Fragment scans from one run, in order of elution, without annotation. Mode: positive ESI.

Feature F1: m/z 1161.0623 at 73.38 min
577.5906: 100; 887.9388: 78; 859.9271: 76; 861.8717: 70; 603.6526: 66; 604.6631: 58; 886.8616: 55; 1143.2054: 54; 605.6301: 50; 606.6583: 45; 607.6221: 43; 579.7372: 42; 578.6200: 42; 860.9347: 32; 1144.2715: 31; 858.8680: 31; 575.7344: 19; 1142.3413: 16; 576.6845: 13; 877.8108: 13; 1125.5946: 12; 602.6792: 10; 879.9296: 10; 833.8344: 8; 601.5747: 8; 905.9849: 8; 1129.5177: 7; 551.5989: 7

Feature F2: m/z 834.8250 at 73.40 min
561.6050: 100; 535.5853: 98; 817.8524: 30; 563.6713: 14; 589.6636: 6; 575.5310: 6; 816.7922: 6; 776.6478: 5; 549.6308: 5; 355.1596: 5; 357.1358: 4; 537.5616: 4; 356.1628: 3; 533.6262: 3; 562.2546: 3; 799.8514: 2; 577.5867: 2; 536.4811: 2

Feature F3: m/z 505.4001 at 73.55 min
487.4381: 100; 488.4120: 13; 460.3515: 13; 445.3789: 13; 417.3496: 8; 469.2072: 6; 283.1271: 6; 431.3872: 4; 281.0779: 4; 393.4695: 4; 149.0735: 4; 459.4786: 4; 349.3679: 3; 446.3721: 3; 447.4642: 3; 470.1251: 3; 448.1566: 3; 389.4668: 3; 212.0845: 3; 195.0932: 3; 267.2977: 3; 403.4422: 3; 496.3571: 3; 334.1798: 2; 434.3284: 2; 441.5101: 2; 400.2859: 2; 375.4118: 2

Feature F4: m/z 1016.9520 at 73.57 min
1000.0217: 100; 717.7301: 100; 716.7600: 67; 603.6118: 37; 602.5717: 35; 719.7511: 33; 604.6346: 32; 718.7151: 31; 605.6631: 26; 715.7335: 20; 689.8105: 17; 601.6335: 13; 631.6442: 12; 630.6813: 12; 688.6960: 11; 633.6487: 10; 632.6624: 9; 982.0381: 9; 999.0825: 8; 714.8177: 6; 743.7734: 6; 687.7568: 5; 745.8077: 5; 690.8268: 4; 691.7761: 3; 576.6813: 3; 629.6532: 3; 577.6241: 3

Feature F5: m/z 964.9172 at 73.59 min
691.7398: 100; 578.5689: 95; 579.5656: 71; 690.7145: 71; 665.7021: 70; 664.6877: 52; 663.7059: 40; 577.6019: 32; 947.9033: 32; 607.6462: 22; 662.6746: 20; 689.7159: 19; 606.6319: 18; 946.8396: 12; 605.6129: 10; 692.7393: 8; 550.6589: 8; 719.8921: 6; 551.5791: 5; 635.6846: 5; 718.8142: 5; 661.7738: 3; 693.7974: 3; 311.3088: 3; 649.3953: 3; 634.6934: 2; 549.6499: 2; 580.4896: 2

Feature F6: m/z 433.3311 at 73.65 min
275.0453: 100; 289.0618: 93; 141.0319: 61; 127.0423: 58; 85.0965: 33; 293.2233: 28; 320.9075: 27; 322.8932: 23; 307.1587: 22; 415.3163: 17; 148.9521: 17; 99.0983: 15; 416.3833: 5; 318.9831: 4; 210.9023: 3; 414.3003: 3; 208.9631: 2; 321.9818: 2

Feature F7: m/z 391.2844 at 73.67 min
279.1255: 100; 148.9568: 96; 113.1061: 32; 261.0660: 25; 167.0108: 22; 373.3155: 10; 279.7558: 4; 233.0949: 3

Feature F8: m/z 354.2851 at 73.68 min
103.0389: 100; 175.0488: 70; 337.1849: 31; 336.3395: 6

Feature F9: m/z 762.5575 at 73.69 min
100.1123: 100; 184.0733: 70; 551.3281: 14; 607.3910: 11; 495.2660: 9; 185.0771: 3; 663.4518: 3

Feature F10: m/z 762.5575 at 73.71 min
663.5211: 100; 184.0209: 13; 744.7563: 10; 607.3615: 8; 745.7645: 8; 726.8993: 4; 664.5181: 3; 743.7798: 3; 702.6694: 2; 727.8724: 2

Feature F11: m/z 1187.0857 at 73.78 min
605.5642: 100; 603.5986: 79; 887.8873: 69; 885.8794: 56; 913.9006: 40; 1169.1323: 24; 577.6079: 20; 1170.1353: 20; 604.5455: 16; 631.5684: 10; 601.4739: 8; 633.7027: 7; 575.5231: 7; 888.8811: 6; 1152.4675: 6; 1127.5449: 6; 1168.2345: 5; 606.4408: 5; 1128.5342: 5; 886.7141: 4; 607.6671: 4; 617.4807: 4; 1151.1162: 4; 915.9556: 4; 629.7358: 3; 1126.4337: 3; 578.7140: 3; 1134.9783: 3

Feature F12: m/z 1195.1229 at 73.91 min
1178.2988: 100; 1177.3062: 33; 1176.4174: 19; 327.2570: 7; 885.8779: 5; 1022.0336: 5; 613.7007: 5; 841.1906: 5; 823.9003: 4; 1159.2089: 4; 849.8882: 4; 463.4938: 4; 531.5751: 4; 483.5246: 3; 341.3839: 3; 1096.0548: 3; 781.9485: 3; 339.3633: 3; 585.3990: 3; 968.0481: 3; 1108.1271: 3; 1160.3149: 3; 817.8900: 3; 489.4846: 3; 543.6394: 3; 941.2635: 3; 381.3185: 3; 657.7615: 2

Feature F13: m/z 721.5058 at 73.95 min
703.6232: 100; 661.5654: 57; 704.8420: 38; 184.1343: 22; 645.7939: 17; 686.6146: 15; 677.0707: 13; 665.5626: 11; 623.7358: 11; 591.4047: 11; 662.8467: 10; 685.7410: 10; 664.7544: 10; 663.7439: 9; 617.5702: 8; 343.3871: 8; 603.6810: 7; 675.8325: 7; 622.6621: 7; 647.6555: 7; 565.4248: 7; 605.5361: 7; 555.1337: 6; 640.6228: 6; 666.8409: 6; 503.4090: 6; 531.6442: 5; 633.6248: 5

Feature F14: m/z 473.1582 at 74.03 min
195.0360: 100; 237.0831: 36; 116.9682: 19; 417.2187: 7; 103.0756: 4; 361.1563: 3; 134.9787: 2; 100.1123: 2

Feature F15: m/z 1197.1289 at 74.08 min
1180.1572: 100; 1197.1168: 64; 1179.1724: 44; 1178.3971: 23; 897.9495: 19; 1137.2832: 12; 1136.5098: 9; 1161.4547: 7; 1153.5918: 7; 886.9893: 7; 1024.0791: 6; 1134.1624: 6; 603.5226: 6; 1162.1605: 6; 828.6768: 5; 681.7246: 5; 974.4685: 5; 327.3463: 5; 368.3091: 5; 1126.4652: 5; 1122.2832: 5; 477.4676: 4; 1124.0974: 4; 257.2219: 4; 861.8540: 4; 493.6781: 4; 1133.2588: 4; 586.5765: 4

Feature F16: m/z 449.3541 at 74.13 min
291.1143: 100; 290.1340: 94; 141.0406: 80; 431.3950: 68; 142.0957: 57; 289.2001: 40; 309.1684: 33; 308.1738: 27; 85.0929: 27; 99.0897: 19; 143.1079: 16; 100.1330: 11; 86.0890: 10; 432.5224: 8; 149.0128: 8; 389.2591: 7; 391.3734: 7; 413.4605: 6; 307.0985: 6; 149.9534: 6; 361.2234: 5; 430.4151: 5; 433.1819: 5; 407.0720: 5; 151.0405: 5; 403.4393: 3; 207.0495: 3; 287.8109: 3

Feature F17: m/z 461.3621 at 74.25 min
289.0148: 100; 303.0332: 81; 141.0353: 65; 155.0869: 50; 307.1254: 41; 99.0570: 34; 321.1478: 33; 85.0936: 26; 443.2919: 23; 148.8945: 11; 83.1174: 7; 167.0232: 4; 405.2667: 4; 444.3748: 2

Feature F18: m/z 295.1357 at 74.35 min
277.1673: 100; 237.0464: 41; 259.2228: 12; 249.2198: 10; 253.1581: 10; 149.0333: 9; 278.1283: 9; 235.1561: 8; 123.1531: 7; 267.1378: 7; 179.1125: 7; 207.0789: 6; 137.1043: 6; 193.1330: 5; 135.1062: 5; 195.1340: 5; 221.0753: 5; 238.0948: 4; 181.1578: 4; 157.0533: 4; 139.0456: 4; 241.1599: 4; 183.0212: 4; 159.0795: 4; 225.1515: 4; 263.3123: 3; 153.1573: 3; 219.2498: 3

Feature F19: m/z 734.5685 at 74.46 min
184.0491: 100; 716.6095: 13; 717.8187: 12; 184.8901: 3; 478.3372: 2; 698.7867: 2

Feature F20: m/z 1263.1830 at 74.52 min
1246.1935: 100; 1245.3154: 21; 1244.3761: 8; 885.8523: 6; 681.9204: 6; 749.7541: 6; 463.4309: 6; 1227.3663: 5; 1090.2378: 5; 1232.9440: 5; 954.1055: 5; 1021.9432: 5; 1164.2285: 5; 517.4784: 5; 381.1989: 5; 613.6130: 5; 519.4869: 5; 461.3953: 4; 573.6080: 4; 475.5549: 4; 1247.5137: 4; 313.2804: 4; 1036.1306: 4; 393.3751: 4; 545.5598: 4; 551.6173: 4; 1068.0741: 4; 755.7650: 4

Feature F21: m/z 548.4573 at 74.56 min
530.5050: 100; 531.3748: 43; 449.3268: 42; 488.4444: 23; 448.3300: 23; 475.4866: 18; 503.2520: 18; 512.4564: 16; 305.2223: 14; 493.4258: 12; 513.4051: 12; 306.0859: 12; 490.4595: 11; 123.0480: 10; 417.7862: 10; 529.7128: 8; 418.4196: 8; 532.2639: 8; 474.7506: 7; 504.3466: 6; 358.0654: 6; 461.4018: 6; 473.3970: 6; 506.4272: 6; 514.4773: 5; 447.2898: 5; 351.3347: 5; 505.5116: 5

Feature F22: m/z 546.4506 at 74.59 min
447.2862: 100; 529.4134: 20; 528.5216: 11; 140.8239: 2; 511.2029: 2

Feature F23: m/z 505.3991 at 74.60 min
487.4242: 100; 445.3152: 23; 488.2653: 20; 497.0334: 19; 417.3137: 13; 460.3593: 12; 469.3860: 10; 489.2891: 9; 429.3666: 8; 431.3428: 7; 486.4769: 7; 447.5252: 6; 463.2905: 5; 470.4958: 5; 448.3946: 4; 405.2632: 4; 461.5143: 4; 406.4275: 4; 297.1588: 4; 181.1340: 4; 221.0959: 4; 223.0501: 3; 213.0900: 3; 354.3027: 3; 471.3827: 3; 335.3177: 3; 281.1107: 3; 165.1405: 3

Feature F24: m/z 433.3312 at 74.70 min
289.1169: 100; 275.0784: 94; 127.0572: 61; 141.0625: 59; 85.1102: 30; 320.9363: 29; 307.1472: 27; 293.1490: 26; 322.9038: 20; 148.9662: 16; 415.3362: 16; 416.3658: 6; 318.8631: 4; 210.8793: 3; 208.9150: 2

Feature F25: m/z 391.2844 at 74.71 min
279.1410: 100; 148.9996: 100; 113.1111: 33; 261.0192: 24; 166.9793: 21; 373.3575: 10; 233.1559: 4; 374.2569: 2

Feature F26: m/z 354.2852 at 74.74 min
103.0893: 100; 175.0856: 71; 337.2624: 32

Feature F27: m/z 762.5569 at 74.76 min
100.1124: 100; 184.0735: 67; 551.3289: 16; 607.3921: 10; 495.2661: 10; 185.0771: 3

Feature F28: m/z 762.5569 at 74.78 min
663.4707: 100; 183.9903: 13; 607.4205: 9; 744.5806: 7; 745.7546: 5; 664.2146: 3; 702.5771: 3

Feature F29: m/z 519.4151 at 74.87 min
501.4402: 100; 502.4905: 24; 459.3238: 16; 483.4515: 15; 461.4029: 12; 500.4503: 11; 474.5113: 9; 503.3221: 9; 420.3835: 8; 476.4290: 7; 484.3172: 7; 445.4076: 6; 460.4109: 6; 419.4860: 6; 387.3008: 5; 456.3381: 5; 473.7445: 5; 462.4807: 5; 431.4457: 5; 255.1357: 5; 195.0678: 5; 403.4309: 5; 163.2141: 4; 151.0779: 4; 281.0673: 4; 475.5116: 4; 477.3460: 4; 425.3725: 4

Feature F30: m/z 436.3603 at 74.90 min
391.2512: 100; 100.1076: 66; 418.3411: 20; 419.3266: 7; 323.0353: 5; 325.0249: 4; 376.3981: 3; 400.3199: 3; 401.3351: 2; 417.4760: 2

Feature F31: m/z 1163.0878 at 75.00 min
861.8708: 100; 889.8822: 87; 1145.2590: 6; 918.0485: 5; 1146.1587: 5; 863.0518: 3; 1144.4774: 3; 890.6713: 2

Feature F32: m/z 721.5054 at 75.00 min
184.0735: 100; 100.1123: 15; 185.0770: 14; 116.8718: 6; 167.8243: 5; 682.2371: 5; 104.0333: 5; 135.0348: 5; 336.7010: 5; 323.2159: 5; 124.9491: 5; 680.7958: 5; 231.1980: 5; 394.9917: 5; 113.8826: 5; 451.9869: 4; 92.9789: 4

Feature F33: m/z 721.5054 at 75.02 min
703.6067: 100; 661.4962: 49; 704.6371: 48; 702.9720: 27; 184.0473: 22; 685.7144: 21; 676.6311: 17; 622.4192: 14; 647.5602: 14; 675.6033: 14; 686.6882: 12; 533.4919: 10; 678.6737: 10; 465.3736: 10; 663.2700: 9; 589.4048: 9; 665.4691: 9; 679.6583: 8; 587.9440: 8; 419.3322: 8; 269.2484: 7; 263.0788: 7; 669.6516: 7; 345.2217: 7; 509.6863: 6; 451.3197: 6; 369.2019: 6; 664.5599: 5

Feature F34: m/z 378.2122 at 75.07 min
360.2408: 100; 361.2215: 54; 100.0272: 22; 97.0921: 19; 343.1937: 15; 318.1559: 15; 321.2420: 12; 115.0678: 12; 359.3014: 12; 113.0285: 12; 99.0619: 10; 342.2188: 10; 332.3371: 10; 279.2063: 10; 123.0630: 10; 248.1198: 10; 336.1730: 9; 141.0563: 9; 333.1580: 8; 142.0678: 8; 111.0306: 8; 315.1599: 7; 362.0572: 7; 222.1597: 6; 183.0716: 6; 237.1512: 6; 320.1479: 6; 101.0702: 6

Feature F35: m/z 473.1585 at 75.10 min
195.0359: 100; 237.0830: 37; 116.9681: 20; 417.2188: 7; 361.1573: 4; 103.0756: 4; 100.1123: 3; 134.9792: 2

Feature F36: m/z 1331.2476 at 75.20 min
1314.3379: 100; 1313.2332: 35; 1158.2537: 12; 885.8695: 8; 959.8650: 8; 557.5031: 8; 755.7795: 8; 1096.0739: 6; 1315.7191: 5; 817.8303: 5; 849.8682: 5; 313.3306: 5; 1176.0935: 5; 763.9067: 5; 1190.1213: 4; 823.8010: 4; 653.5746: 4; 1021.9995: 4; 821.8186: 4; 1271.0438: 4; 737.8578: 4; 577.4658: 4; 681.8489: 4; 339.3430: 4; 749.7169: 4; 341.3402: 4; 465.4703: 3; 477.4560: 3

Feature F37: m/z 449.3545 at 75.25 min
291.0968: 100; 290.1348: 95; 141.0526: 77; 431.3407: 71; 142.0659: 62; 289.0882: 39; 309.1360: 33; 85.0815: 24; 308.1586: 24; 99.1062: 20; 143.0618: 15; 100.0848: 11; 389.1671: 10; 432.2801: 10; 403.3440: 7; 148.9475: 7; 307.1371: 7; 433.1753: 6; 391.2449: 6; 430.2421: 5; 413.4357: 5; 404.2920: 4; 149.9673: 4; 123.0871: 4; 83.0971: 4; 277.2117: 3; 151.1009: 3; 375.3516: 3

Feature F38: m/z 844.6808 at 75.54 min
184.0385: 100; 826.7275: 36; 827.8440: 32; 573.5216: 26; 547.6028: 14; 599.5338: 8; 809.8353: 5; 601.6670: 3; 185.1588: 3; 784.8129: 3; 757.2262: 3; 703.7617: 3; 571.6218: 3; 549.6898: 3; 783.1667: 3; 727.8643: 2; 545.7804: 2; 802.7155: 2; 786.7491: 2; 788.8970: 2

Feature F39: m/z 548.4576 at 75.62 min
530.4976: 100; 449.3406: 43; 531.3615: 38; 448.4047: 22; 418.2843: 16; 529.7290: 13; 475.4872: 12; 305.0283: 12; 488.3949: 12; 306.0927: 11; 490.5268: 11; 417.3381: 10; 513.4063: 9; 503.4630: 9; 502.5678: 7; 485.2868: 6; 506.4156: 6; 539.7925: 6; 460.4647: 6; 474.2791: 5; 512.5141: 5; 493.3686: 5; 507.3449: 5; 504.4680: 4; 491.4825: 4; 431.3699: 4; 435.4208: 4; 473.3035: 4

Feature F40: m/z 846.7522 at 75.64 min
575.5506: 100; 573.5078: 72; 829.8257: 61; 549.5330: 57; 547.5027: 50; 601.5775: 26; 828.8121: 10; 811.8794: 10; 603.5842: 4; 551.6154: 4; 577.5516: 4; 574.7700: 4; 576.3361: 4; 184.0155: 3; 550.1663: 3; 661.6562: 3; 548.5505: 2

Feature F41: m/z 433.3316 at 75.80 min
289.0510: 100; 275.0429: 98; 141.0765: 75; 127.0634: 62; 320.8607: 36; 85.0862: 31; 322.8872: 28; 307.2216: 27; 293.1196: 27; 415.3545: 19; 148.9492: 17; 99.0593: 17; 318.9588: 7; 416.3497: 6; 210.9655: 4; 208.9884: 4; 321.8656: 4; 167.0175: 3; 289.7032: 3; 373.2893: 3; 397.3835: 2; 323.8806: 2

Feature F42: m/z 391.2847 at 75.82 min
279.0941: 100; 148.9590: 94; 113.0507: 33; 166.9590: 22; 260.9611: 19; 71.0726: 13; 373.2588: 13; 391.2895: 3; 233.1003: 2; 374.1357: 2

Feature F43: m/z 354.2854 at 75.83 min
103.0810: 100; 175.0622: 75; 337.2353: 32; 336.4077: 8

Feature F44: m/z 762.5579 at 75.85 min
100.1123: 100; 184.0733: 64; 495.2660: 26; 551.3282: 14; 439.2033: 5; 607.3904: 3; 125.0000: 3; 185.0771: 2

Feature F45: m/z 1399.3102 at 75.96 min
1381.6064: 100; 1382.6094: 76; 1357.5465: 67; 1147.0852: 59; 1145.8970: 51; 941.7439: 37; 339.3532: 30; 1198.3910: 28; 485.4965: 27; 1113.0802: 26; 1053.9275: 25; 1309.9272: 24; 885.8018: 23; 1144.9769: 19; 597.5649: 19; 615.6937: 19; 1327.6200: 18; 405.4604: 17; 549.7234: 16; 381.8397: 16; 767.7224: 15; 1339.5760: 15; 1346.5874: 15; 449.5258: 15; 1126.1671: 15; 844.0337: 14; 1319.3204: 13; 435.7019: 12

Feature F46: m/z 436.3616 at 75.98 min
391.2609: 100; 100.0833: 79; 418.3394: 23; 419.2490: 10; 390.1610: 4; 324.8972: 3; 337.3116: 3; 378.2435: 3; 401.2901: 3; 322.9766: 3; 380.2537: 3; 400.4377: 3; 324.0523: 2

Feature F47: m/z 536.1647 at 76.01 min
299.0620: 100; 281.0514: 81; 149.0450: 59; 415.0369: 45; 344.9764: 23; 100.1123: 16; 359.0289: 16; 221.0844: 12; 341.0179: 11; 167.0555: 11; 476.8707: 10; 223.0634: 10; 417.8570: 10; 326.9656: 6; 239.0950: 6; 147.0658: 5; 225.0431: 4; 355.0696: 3; 358.8458: 3; 503.1074: 3; 320.9194: 2

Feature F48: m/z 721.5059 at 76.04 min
184.0731: 100; 100.1123: 24; 185.0764: 10; 546.8355: 5; 477.9930: 5; 410.9439: 5; 302.8582: 5; 470.8376: 5; 592.2518: 5; 227.7523: 5; 442.2983: 5; 261.0344: 5; 105.8998: 5; 367.0596: 4; 251.1209: 4; 559.5100: 4; 242.0238: 4; 175.1641: 4; 135.9734: 4; 367.0925: 4

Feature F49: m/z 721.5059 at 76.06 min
703.5383: 100; 661.4945: 80; 184.0357: 32; 704.5848: 27; 591.4712: 25; 663.5197: 20; 702.9149: 18; 676.6157: 17; 622.4686: 13; 547.4647: 13; 685.4825: 10; 687.5031: 9; 479.5120: 9; 575.5430: 9; 515.5812: 8; 633.3041: 8; 619.4073: 7; 666.8710: 7; 461.2510: 7; 595.4488: 7; 664.5854: 7; 487.8558: 7; 645.3645: 7; 686.6290: 6; 675.2096: 6; 573.8352: 6; 311.1512: 6; 255.2025: 6

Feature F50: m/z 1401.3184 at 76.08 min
1383.5166: 100; 1384.2662: 70; 1154.1136: 57; 1229.5361: 52; 1356.5000: 46; 1382.7490: 45; 1349.9659: 37; 1228.2484: 36; 1365.5221: 35; 959.9084: 35; 1340.6759: 35; 325.1046: 32; 1350.5972: 29; 1359.2875: 27; 1123.3357: 26; 1354.5432: 26; 1116.9579: 24; 1355.7361: 22; 720.5837: 21; 602.4244: 21; 749.8043: 18; 443.4412: 18; 722.8600: 16; 1119.1216: 16; 1339.6489: 15; 1357.2954: 15; 1148.7930: 14; 530.6909: 10

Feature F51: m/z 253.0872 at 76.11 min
211.0027: 100; 235.2040: 51; 193.0755: 15; 195.0517: 12; 169.0043: 8; 217.2391: 8; 123.1284: 6; 236.0922: 5; 207.2491: 4; 179.2086: 4; 175.1166: 3; 225.1691: 3; 111.1100: 2; 196.8423: 2

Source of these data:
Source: Mus musculus
MS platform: LTQ Orbitrap Velos Pro
Study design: Lipidomics of mouse lung after infection with wild-type or mutant H7N9 influenza virus, compared with mock inoculation. Lungs were collected at 1, 2, 4 and 7 days after infection with about 5 biological replicates per group.
Time: 1 days
Method: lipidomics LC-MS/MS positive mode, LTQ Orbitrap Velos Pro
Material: lung
Dataset: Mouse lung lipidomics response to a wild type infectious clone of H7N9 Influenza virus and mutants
